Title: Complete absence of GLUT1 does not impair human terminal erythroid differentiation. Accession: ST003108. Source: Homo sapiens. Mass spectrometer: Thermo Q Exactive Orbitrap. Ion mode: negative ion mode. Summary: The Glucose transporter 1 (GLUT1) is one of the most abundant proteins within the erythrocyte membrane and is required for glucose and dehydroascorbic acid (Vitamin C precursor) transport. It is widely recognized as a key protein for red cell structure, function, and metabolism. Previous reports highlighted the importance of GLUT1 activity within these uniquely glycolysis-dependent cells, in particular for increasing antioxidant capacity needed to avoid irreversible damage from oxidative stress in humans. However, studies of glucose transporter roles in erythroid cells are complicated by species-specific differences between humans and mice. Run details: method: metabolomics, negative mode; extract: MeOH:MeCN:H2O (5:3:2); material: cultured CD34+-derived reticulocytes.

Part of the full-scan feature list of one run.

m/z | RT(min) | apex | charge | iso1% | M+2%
819.5189 | 2.14 | 3.3e4 | 1 | 77 | -
219.1747 | 2.14 | 2.4e4 | - | - | -
267.1963 | 2.14 | 1.9e4 | - | - | -
722.5130 | 2.14 | 1.3e4 | - | - | -
769.5021 | 2.14 | 1.2e4 | - | - | -
831.5944 | 2.14 | 9.0e3 | - | - | -
389.1820 | 2.15 | 5.5e4 | - | - | -
477.3432 | 2.15 | 3.7e4 | - | - | -
224.0313 | 2.15 | 3.6e4 | - | - | -
367.1342 | 2.15 | 2.9e4 | - | - | -
405.2674 | 2.15 | 1.5e4 | - | - | -
499.0716 | 2.15 | 1.3e4 | - | - | -
372.0656 | 2.15 | 1.3e4 | - | - | -
373.0630 | 2.15 | 7.9e3 | - | - | -
340.2388 | 2.15 | 7.7e3 | - | - | -
167.0189 | 2.16 | 5.7e4 | - | - | -
239.1647 | 2.16 | 4.7e4 | - | - | -
357.2463 | 2.16 | 3.3e4 | - | - | -
183.1379 | 2.16 | 3.0e4 | - | - | -
445.0844 | 2.16 | 2.7e4 | - | - | -
845.5328 | 2.16 | 2.4e4 | 1 | 57 | -
144.0441 | 2.16 | 2.0e4 | - | - | -
240.0635 | 2.16 | 2.0e4 | - | - | -
225.0070 | 2.16 | 2.0e4 | - | - | -
526.0902 | 2.16 | 1.3e4 | - | - | -
226.0238 | 2.16 | 1.1e4 | - | - | -
242.0377 | 2.16 | 1.1e4 | - | - | -
173.0444 | 2.16 | 1.1e4 | - | - | -
339.2533 | 2.16 | 9.3e3 | - | - | -
251.1648 | 2.16 | 8.5e3 | - | - | -
857.5182 | 2.17 | 4.6e4 | 1 | 54 | -
883.5339 | 2.17 | 4.3e4 | 1 | 58 | 27
319.2276 | 2.17 | 3.9e4 | 1 | 15 | -
347.2225 | 2.17 | 3.2e4 | - | - | -
243.1961 | 2.17 | 2.8e4 | - | - | -
760.5128 | 2.17 | 8.8e3 | - | - | -
337.2022 | 2.17 | 8.1e3 | - | - | -
347.2620 | 2.17 | 7.4e3 | - | - | -
844.5539 | 2.17 | 6.9e3 | - | - | -
156.9434 | 2.17 | 6.9e3 | - | - | -
623.1639 | 2.17 | 6.3e3 | - | - | -
539.3385 | 2.18 | 2.4e4 | - | - | -
403.2517 | 2.18 | 2.0e4 | - | - | -
871.5487 | 2.18 | 1.9e4 | - | - | -
390.2760 | 2.18 | 1.8e4 | - | - | -
249.1492 | 2.18 | 1.4e4 | - | - | -
141.0543 | 2.18 | 1.1e4 | - | - | -
213.1488 | 2.18 | 8.5e3 | - | - | -
250.1445 | 2.18 | 8.1e3 | - | - | -
169.0859 | 2.18 | 8.1e3 | - | - | -
173.1172 | 2.18 | 7.8e3 | - | - | -
185.1173 | 2.18 | 7.7e3 | - | - | -
381.2597 | 2.18 | 7.0e3 | - | - | -
221.1540 | 2.19 | 4.9e4 | - | - | -
242.1756 | 2.19 | 8.0e3 | - | - | -
221.1207 | 2.19 | 7.5e3 | - | - | -
198.1571 | 2.19 | 6.5e3 | - | - | -
801.5035 | 2.19 | 6.0e3 | - | - | -
293.2120 | 2.20 | 5.5e4 | - | - | -
333.1557 | 2.20 | 5.3e4 | - | - | -
635.3353 | 2.20 | 4.8e4 | - | - | -
423.1118 | 2.20 | 4.2e4 | - | - | -
662.3543 | 2.20 | 3.2e4 | - | - | -
795.5176 | 2.20 | 2.2e4 | - | - | -
377.1063 | 2.20 | 1.3e4 | - | - | -
150.0006 | 2.20 | 9.4e3 | - | - | -
155.0701 | 2.20 | 8.5e3 | - | - | -
588.3411 | 2.20 | 8.3e3 | - | - | -
814.5498 | 2.20 | 8.1e3 | - | - | -
344.1727 | 2.20 | 7.0e3 | - | - | -
441.2627 | 2.20 | 6.4e3 | - | - | -
389.2747 | 2.21 | 6.8e4 | - | - | -
211.1696 | 2.21 | 6.8e4 | - | - | -
291.1601 | 2.21 | 4.6e4 | - | - | -
197.1537 | 2.21 | 4.6e4 | - | - | -
471.2626 | 2.21 | 4.4e4 | - | - | -
339.2358 | 2.21 | 2.9e4 | - | - | -
564.3437 | 2.21 | 2.1e4 | - | - | -
308.1974 | 2.21 | 1.9e4 | - | - | -
261.1494 | 2.21 | 1.7e4 | - | - | -
256.1995 | 2.21 | 1.6e4 | - | - | -
872.5516 | 2.21 | 1.4e4 | - | - | -
151.0387 | 2.21 | 1.2e4 | - | - | -
367.2241 | 2.21 | 1.1e4 | - | - | -
653.3577 | 2.21 | 1.0e4 | - | - | -
199.1330 | 2.21 | 9.3e3 | - | - | -
368.2646 | 2.21 | 8.8e3 | - | - | -
611.4019 | 2.21 | 8.7e3 | - | - | -
98.0231 | 2.21 | 8.4e3 | - | - | -
597.3430 | 2.21 | 8.2e3 | - | - | -
368.2179 | 2.21 | 7.1e3 | - | - | -
491.3588 | 2.21 | 7.0e3 | - | - | -
266.1510 | 2.21 | 6.7e3 | - | - | -
216.0125 | 2.21 | 6.4e3 | - | - | -
364.1861 | 2.21 | 5.8e3 | - | - | -
291.1963 | 2.22 | 3.9e4 | - | - | -
355.2486 | 2.22 | 1.0e4 | - | - | -
247.1699 | 2.22 | 5.3e4 | - | - | -
321.2430 | 2.22 | 9.6e3 | - | - | -
515.4498 | 2.23 | 2.6e4 | - | - | -
431.2114 | 2.23 | 1.7e4 | - | - | -
198.0632 | 2.23 | 1.7e4 | - | - | -
161.0992 | 2.23 | 1.5e4 | - | - | -
285.2065 | 2.23 | 1.5e4 | - | - | -
469.2925 | 2.23 | 1.0e4 | - | - | -
719.5332 | 2.23 | 9.6e3 | - | - | -
169.0336 | 2.23 | 6.3e4 | - | - | -
73.0098 | 2.23 | 6.3e4 | - | - | -
211.0454 | 2.23 | 5.4e4 | - | - | -
821.5330 | 2.23 | 4.9e4 | 1 | 47 | -
118.9610 | 2.23 | 4.6e4 | - | - | -
147.0290 | 2.23 | 3.2e4 | - | - | -
263.1649 | 2.23 | 3.0e4 | - | - | -
75.9886 | 2.23 | 2.5e4 | - | - | -
413.1661 | 2.23 | 2.1e4 | - | - | -
828.5666 | 2.23 | 1.7e4 | - | - | -
450.2626 | 2.23 | 1.5e4 | - | - | -
285.2433 | 2.23 | 1.5e4 | - | - | -
94.9790 | 2.23 | 1.5e4 | - | - | -
299.0262 | 2.23 | 1.4e4 | - | - | -
743.5417 | 2.23 | 1.3e4 | - | - | -
744.1397 | 2.23 | 1.3e4 | - | - | -
132.9767 | 2.23 | 1.2e4 | - | - | -
237.1491 | 2.23 | 1.1e4 | - | - | -
677.4497 | 2.23 | 1.0e4 | - | - | -
406.3068 | 2.23 | 9.7e3 | - | - | -
325.2565 | 2.23 | 9.2e3 | - | - | -
427.0679 | 2.24 | 2.1e4 | - | - | -
843.5505 | 2.24 | 1.6e4 | - | - | -
475.3904 | 2.24 | 1.5e4 | - | - | -
195.0441 | 2.24 | 1.2e4 | - | - | -
313.2382 | 2.25 | 6.2e4 | - | - | -
283.2276 | 2.25 | 5.1e4 | - | - | -
467.2316 | 2.25 | 4.9e4 | - | - | -
412.1709 | 2.25 | 4.8e4 | - | - | -
363.1844 | 2.25 | 4.7e4 | - | - | -
771.5175 | 2.25 | 4.3e4 | 1 | 39 | -
587.3387 | 2.25 | 4.1e4 | - | - | -
343.2670 | 2.25 | 3.9e4 | - | - | -
239.0767 | 2.25 | 3.8e4 | - | - | -
790.5380 | 2.25 | 3.7e4 | 1 | 63 | -
379.2159 | 2.25 | 3.5e4 | - | - | -
838.4332 | 2.25 | 3.3e4 | 1 | 33 | -
522.3905 | 2.25 | 3.2e4 | - | - | -
381.1954 | 2.25 | 2.9e4 | - | - | -
526.2935 | 2.25 | 2.9e4 | - | - | -
537.3830 | 2.25 | 2.8e4 | - | - | -
281.2119 | 2.25 | 2.5e4 | - | - | -
569.3442 | 2.25 | 2.3e4 | - | - | -
353.2080 | 2.25 | 2.2e4 | - | - | -
833.5174 | 2.25 | 2.1e4 | - | - | -
509.2605 | 2.25 | 2.0e4 | - | - | -
723.9810 | 2.25 | 2.0e4 | - | - | -
417.2673 | 2.25 | 1.9e4 | - | - | -
135.0437 | 2.25 | 1.8e4 | - | - | -
397.2542 | 2.25 | 1.7e4 | - | - | -
764.5558 | 2.25 | 1.7e4 | - | - | -
527.2527 | 2.25 | 1.7e4 | - | - | -
136.8974 | 2.25 | 1.6e4 | - | - | -
473.2199 | 2.25 | 1.6e4 | - | - | -
790.5958 | 2.25 | 1.6e4 | - | - | -
873.5638 | 2.25 | 1.6e4 | - | - | -
619.4829 | 2.25 | 1.4e4 | - | - | -
859.5336 | 2.25 | 1.4e4 | - | - | -
749.5715 | 2.25 | 1.3e4 | - | - | -
611.3291 | 2.25 | 1.1e4 | - | - | -
101.0592 | 2.25 | 1.1e4 | - | - | -
313.1648 | 2.25 | 1.0e4 | - | - | -
581.3579 | 2.25 | 7.8e3 | - | - | -
506.3481 | 2.25 | 5.8e4 | - | - | -
769.5027 | 2.25 | 3.7e4 | - | - | -
345.2828 | 2.25 | 1.7e4 | - | - | -
597.3680 | 2.25 | 1.7e4 | - | - | -
847.5488 | 2.25 | 1.7e4 | - | - | -
144.1097 | 2.25 | 1.6e4 | - | - | -
452.2934 | 2.25 | 1.3e4 | - | - | -
745.1382 | 2.25 | 1.2e4 | - | - | -
381.1557 | 2.26 | 5.0e4 | - | - | -
528.2728 | 2.26 | 3.4e4 | 1 | 31 | -
671.4162 | 2.27 | 1.6e4 | - | - | -
167.0190 | 2.27 | 9.0e3 | - | - | -
505.2113 | 2.28 | 3.3e4 | - | - | -
459.2057 | 2.28 | 3.0e4 | - | - | -
241.0385 | 2.28 | 1.6e4 | - | - | -
149.9932 | 2.28 | 6.5e3 | - | - | -
573.0905 | 2.28 | 1.1e4 | - | - | -
122.9743 | 2.28 | 7.2e3 | - | - | -
289.0866 | 2.28 | 6.8e3 | - | - | -
173.1171 | 2.28 | 6.7e3 | - | - | -
295.2276 | 2.29 | 6.6e4 | 1 | 20 | -
227.0559 | 2.29 | 1.3e4 | - | - | -
795.5175 | 2.29 | 9.7e3 | - | - | -
265.1807 | 2.29 | 7.6e3 | - | - | -
299.2225 | 2.30 | 2.9e4 | - | - | -
455.2767 | 2.30 | 2.1e4 | - | - | -
404.2912 | 2.30 | 1.8e4 | - | - | -
387.2933 | 2.30 | 1.6e4 | - | - | -
279.2328 | 2.30 | 7.1e3 | - | - | -
353.1985 | 2.30 | 7.1e4 | - | - | -
618.4842 | 2.30 | 4.2e4 | - | - | -
